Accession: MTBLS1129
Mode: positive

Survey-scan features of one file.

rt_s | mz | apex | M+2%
232 | 686.082 | 7.2e3 | -
232 | 520.562 | 4.8e3 | -
232 | 520.309 | 4.5e3 | -
232 | 513.828 | 4.5e3 | -
233 | 530.325 | 1.1e4 | -
233 | 529.091 | 1.1e4 | -
233 | 528.839 | 1.0e4 | -
233 | 699.106 | 1.0e4 | -
233 | 530.580 | 6.8e3 | -
233 | 700.754 | 6.3e3 | -
233 | 531.575 | 5.1e3 | -
233 | 540.095 | 1.3e4 | -
233 | 541.333 | 1.2e4 | -
233 | 541.083 | 1.2e4 | -
233 | 539.847 | 1.1e4 | -
233 | 713.784 | 8.3e3 | -
233 | 542.324 | 5.6e3 | -
234 | 715.770 | 6.1e3 | -
234 | 678.181 | 1.7e4 | -
234 | 551.101 | 1.3e4 | -
234 | 904.152 | 9.3e3 | -
234 | 728.453 | 7.7e3 | -
234 | 986.726 | 5.0e3 | -
234 | 552.089 | 1.3e4 | -
234 | 550.850 | 1.2e4 | -
234 | 638.346 | 9.1e3 | -
234 | 780.549 | 8.2e3 | -
234 | 678.426 | 7.3e3 | -
234 | 553.330 | 6.2e3 | -
234 | 730.110 | 6.0e3 | -
235 | 774.845 | 3.2e4 | -
235 | 774.982 | 2.5e4 | -
235 | 903.814 | 1.9e4 | -
235 | 723.456 | 1.9e4 | -
235 | 743.128 | 7.9e3 | -
235 | 563.347 | 1.6e4 | -
235 | 562.110 | 1.5e4 | -
235 | 563.097 | 1.4e4 | -
235 | 561.859 | 1.3e4 | -
235 | 723.589 | 1.1e4 | -
235 | 986.068 | 8.2e3 | -
235 | 638.468 | 6.2e3 | -
235 | 557.852 | 5.1e3 | -
235 | 723.323 | 2.7e4 | -
235 | 834.675 | 1.5e4 | -
235 | 784.579 | 7.0e3 | -
235 | 676.924 | 5.7e3 | -
235 | 677.050 | 5.6e3 | -
236 | 573.117 | 1.9e4 | -
236 | 574.353 | 1.7e4 | -
236 | 574.101 | 1.5e4 | -
236 | 572.864 | 1.5e4 | -
236 | 575.598 | 7.4e3 | -
236 | 757.809 | 7.3e3 | -
236 | 568.857 | 4.7e3 | -
236 | 583.875 | 1.5e4 | -
236 | 585.360 | 1.9e4 | -
236 | 584.123 | 1.9e4 | -
236 | 585.112 | 1.7e4 | -
236 | 985.794 | 8.9e3 | -
236 | 772.488 | 8.6e3 | -
236 | 586.352 | 7.2e3 | -
236 | 834.830 | 6.1e3 | -
236 | 584.625 | 6.0e3 | -
236 | 638.521 | 5.2e3 | -
236 | 760.584 | 2.3e4 | -
236 | 594.877 | 1.7e4 | -
236 | 787.494 | 7.8e3 | -
236 | 595.632 | 6.7e3 | -
237 | 595.129 | 2.2e4 | -
237 | 596.364 | 1.9e4 | -
237 | 775.060 | 1.9e4 | -
237 | 596.116 | 1.6e4 | -
237 | 903.895 | 1.5e4 | -
237 | 597.609 | 8.8e3 | -
237 | 597.358 | 7.4e3 | -
237 | 783.561 | 6.3e3 | -
237 | 590.870 | 5.8e3 | -
237 | 590.620 | 5.4e3 | -
237 | 787.612 | 4.8e3 | -
237 | 806.562 | 4.7e3 | -
237 | 802.173 | 1.1e4 | -
237 | 830.670 | 8.0e3 | -
237 | 885.713 | 7.3e3 | -
237 | 803.812 | 6.2e3 | -
237 | 606.136 | 2.5e4 | -
237 | 607.374 | 2.1e4 | -
237 | 605.884 | 2.0e4 | -
237 | 607.121 | 1.7e4 | -
237 | 758.567 | 1.4e4 | -
237 | 786.597 | 9.9e3 | -
237 | 608.367 | 8.2e3 | -
237 | 885.839 | 8.0e3 | -
237 | 608.615 | 7.7e3 | -
237 | 606.636 | 7.5e3 | -
237 | 601.879 | 7.1e3 | -
237 | 801.824 | 7.0e3 | -
238 | 757.455 | 2.6e4 | -
238 | 618.381 | 2.2e4 | -
238 | 723.324 | 2.1e4 | -
238 | 617.643 | 9.1e3 | -
238 | 618.881 | 7.3e3 | -
238 | 816.507 | 7.1e3 | -
238 | 843.439 | 5.5e3 | -
238 | 612.634 | 4.9e3 | -
238 | 797.057 | 4.0e4 | -
238 | 890.770 | 2.9e4 | -
238 | 617.142 | 2.6e4 | -
238 | 841.508 | 2.2e4 | -
238 | 616.889 | 2.2e4 | -
238 | 618.128 | 1.9e4 | -
238 | 619.622 | 9.7e3 | -
238 | 612.884 | 8.0e3 | -
238 | 725.977 | 5.6e3 | -
238 | 810.595 | 5.0e3 | -
238 | 628.149 | 3.1e4 | -
238 | 797.217 | 3.0e4 | -
238 | 629.386 | 2.7e4 | -
238 | 627.894 | 2.5e4 | -
238 | 782.564 | 1.3e4 | -
238 | 831.518 | 1.1e4 | -
238 | 830.351 | 1.0e4 | -
238 | 507.117 | 9.6e3 | -
238 | 628.649 | 9.5e3 | -
238 | 507.315 | 6.2e3 | -
238 | 818.167 | 5.0e3 | -
238 | 507.905 | 5.0e3 | -
239 | 721.433 | 2.7e4 | -
239 | 629.638 | 1.8e4 | -
239 | 630.378 | 1.1e4 | -
239 | 623.890 | 9.5e3 | -
239 | 506.913 | 7.5e3 | -
239 | 847.517 | 5.8e3 | -
239 | 640.394 | 3.4e4 | -
239 | 639.152 | 3.3e4 | -
239 | 638.904 | 2.5e4 | -
239 | 639.657 | 1.2e4 | -
239 | 515.721 | 1.2e4 | -
239 | 640.895 | 1.2e4 | -
239 | 845.859 | 1.1e4 | -
239 | 516.123 | 8.7e3 | -
239 | 514.932 | 8.6e3 | -
239 | 634.899 | 8.5e3 | -
239 | 512.515 | 7.9e3 | -
239 | 514.728 | 7.3e3 | -
239 | 399.769 | 6.6e3 | -
239 | 634.644 | 6.5e3 | -
239 | 512.314 | 6.2e3 | -
239 | 517.115 | 6.0e3 | -
239 | 511.524 | 5.8e3 | -
239 | 842.238 | 5.3e3 | -
239 | 841.286 | 2.9e4 | -
239 | 640.140 | 1.9e4 | -
239 | 774.982 | 1.5e4 | -
239 | 641.640 | 1.4e4 | -
239 | 515.921 | 1.3e4 | -
239 | 525.522 | 1.1e4 | -
239 | 641.386 | 9.9e3 | -
239 | 832.836 | 9.8e3 | -
239 | 645.905 | 9.8e3 | -
239 | 525.128 | 5.5e3 | -
240 | 650.161 | 3.9e4 | -
240 | 651.399 | 3.2e4 | -
240 | 649.910 | 2.7e4 | -
240 | 651.148 | 2.5e4 | -
240 | 524.727 | 2.0e4 | -
240 | 524.526 | 1.8e4 | -
240 | 523.737 | 1.6e4 | -
240 | 652.644 | 1.5e4 | -
240 | 650.663 | 1.4e4 | -
240 | 525.719 | 1.4e4 | -
240 | 524.925 | 1.3e4 | -
240 | 652.394 | 1.2e4 | -
240 | 860.535 | 1.1e4 | -
240 | 521.319 | 1.1e4 | -
240 | 651.901 | 1.1e4 | -
240 | 523.536 | 1.1e4 | -
240 | 520.328 | 1.0e4 | -
240 | 862.514 | 9.9e3 | -
240 | 645.652 | 7.3e3 | -
240 | 521.119 | 6.6e3 | -
240 | 521.523 | 6.6e3 | -
240 | 661.168 | 5.1e4 | -
240 | 662.407 | 4.1e4 | -
240 | 662.155 | 3.6e4 | -
240 | 660.922 | 3.1e4 | -
240 | 532.541 | 2.6e4 | -
240 | 533.733 | 2.5e4 | -
240 | 534.528 | 2.2e4 | -
240 | 358.258 | 1.4e4 | -
240 | 534.727 | 1.3e4 | -
240 | 533.932 | 1.2e4 | -
240 | 903.904 | 1.0e4 | -
240 | 862.191 | 8.5e3 | -
240 | 657.162 | 7.2e3 | -
240 | 532.942 | 6.1e3 | -
240 | 672.175 | 5.8e4 | -
240 | 541.347 | 3.6e4 | -
240 | 533.528 | 3.0e4 | -
240 | 542.538 | 3.0e4 | -
